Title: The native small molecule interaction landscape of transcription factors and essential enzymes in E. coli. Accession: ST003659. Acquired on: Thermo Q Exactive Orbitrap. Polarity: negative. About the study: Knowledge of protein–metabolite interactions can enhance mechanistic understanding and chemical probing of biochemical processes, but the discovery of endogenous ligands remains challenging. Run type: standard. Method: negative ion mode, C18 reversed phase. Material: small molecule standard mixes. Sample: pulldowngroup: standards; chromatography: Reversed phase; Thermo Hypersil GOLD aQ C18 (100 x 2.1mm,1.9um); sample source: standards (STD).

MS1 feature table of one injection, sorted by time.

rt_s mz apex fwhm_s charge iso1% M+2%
37 174.955 1.1e7 28 1 3 1
37 276.919 4.0e6 28 1 5 11
37 260.941 2.0e6 28 1 12 21
37 390.899 1.5e6 26 1 17 25
37 406.877 1.4e6 26 1 7 16
37 438.848 7.2e5 22 1 13 6
37 338.918 6.5e5 28 1 19 18
37 422.871 5.5e5 27 1 20 21
37 362.904 5.2e5 21 1 15 41
37 232.946 4.9e5 33 1 12 -
37 378.882 4.4e5 21 1 7 -
37 354.896 3.0e5 23 - - -
37 246.961 2.9e5 23 - - -
37 620.804 2.9e5 25 1 26 42
37 636.781 2.8e5 20 - - -
37 506.823 2.5e5 19 1 16 -
37 178.948 2.4e5 28 - - -
37 552.828 2.0e5 26 1 28 22
37 388.883 1.8e5 26 - - -
37 606.770 1.6e5 18 - - -
37 292.913 1.5e5 27 1 21 16
37 488.831 1.3e5 19 - - -
37 474.851 1.2e5 20 - - -
38 534.818 3.2e5 25 - - -
38 310.924 3.1e5 29 1 16 19
38 346.926 2.0e5 28 1 26 -
40 404.861 2.6e5 21 1 11 -
40 380.878 1.9e5 21 - - -
41 302.055 7.8e5 11 1 11 -
41 194.081 4.5e5 5 - - -
41 432.013 3.6e5 11 1 13 -
41 208.960 3.3e5 41 - - -
41 348.061 2.2e5 11 1 13 -
41 490.846 1.7e5 19 1 20 26
41 416.036 1.7e5 11 - - -
41 370.030 1.6e5 10 - - -
41 324.040 1.2e5 5 - - -
42 218.103 3.4e6 11 1 9 1
42 410.853 2.4e5 19 - - -
42 286.078 2.2e5 11 1 19 15
42 334.909 2.0e5 19 1 16 -
42 280.912 1.8e5 28 - - -
43 283.068 1.2e6 7 1 11 -
43 367.020 1.5e5 7 - - -
44 376.866 2.2e5 20 - - -
45 308.891 1.3e5 25 - - -
50 322.024 2.4e5 16 1 14 -
54 294.999 7.9e5 5 1 9 -
54 378.952 2.7e5 5 - - -
54 424.958 1.8e5 4 - - -
55 165.041 1.6e7 5 1 7 -
55 248.994 6.3e5 5 1 7 -
55 220.999 3.3e5 4 1 6 9
55 166.038 2.3e5 4 - - -
55 353.073 1.2e5 4 - - -
55 415.043 1.2e5 4 - - -
55 362.975 1.2e5 4 - - -
76 312.095 1.2e6 7 1 12 2
76 302.066 7.7e5 8 1 10 31
76 266.089 2.9e5 8 1 11 -
77 192.066 2.6e6 14 1 11 -
77 276.019 2.0e5 14 1 13 -
77 172.957 1.8e5 135 - - -
89 235.108 2.6e6 7 1 13 1
89 319.061 2.5e5 8 1 14 -
89 291.066 2.4e5 7 1 14 -
89 365.067 1.5e5 7 1 15 -
108 151.039 5.7e5 21 1 11 -
112 327.033 6.1e5 11 1 13 5
113 243.081 3.8e6 11 1 11 4
113 299.038 1.9e5 12 1 10 7
113 311.056 1.7e5 12 1 18 57
114 285.080 1.2e5 64 1 16 -
137 173.081 1.0e6 53 1 9 -
137 257.034 1.6e5 57 - - -
140 321.040 6.3e5 4 1 20 -
144 192.934 2.0e5 93 - - -
147 151.039 1.6e6 6 1 11 -
149 326.103 3.5e5 6 1 19 -
151 158.118 3.1e6 7 1 9 -
151 288.077 7.9e5 7 1 9 4
151 260.082 4.6e5 7 1 9 -
151 362.045 2.6e5 7 1 14 -
151 390.040 2.3e5 7 1 12 11
151 274.097 2.2e5 7 1 12 -
151 255.089 2.1e5 6 - - -
151 246.102 2.0e5 7 1 11 -
151 272.099 1.9e5 7 1 16 -
151 334.050 1.4e5 7 - - -
151 375.131 1.3e5 6 - - -
151 232.086 1.3e5 7 - - -
151 310.064 1.2e5 7 - - -
152 336.088 1.5e5 5 1 18 -
153 204.951 1.8e5 146 - - -
154 196.943 3.3e5 197 - - -
157 161.023 1.1e8 5 1 10 1
157 290.982 3.1e5 4 1 12 -
157 299.096 2.7e5 42 - - -
157 178.932 1.7e5 8 - - -
157 262.987 1.5e5 4 - - -
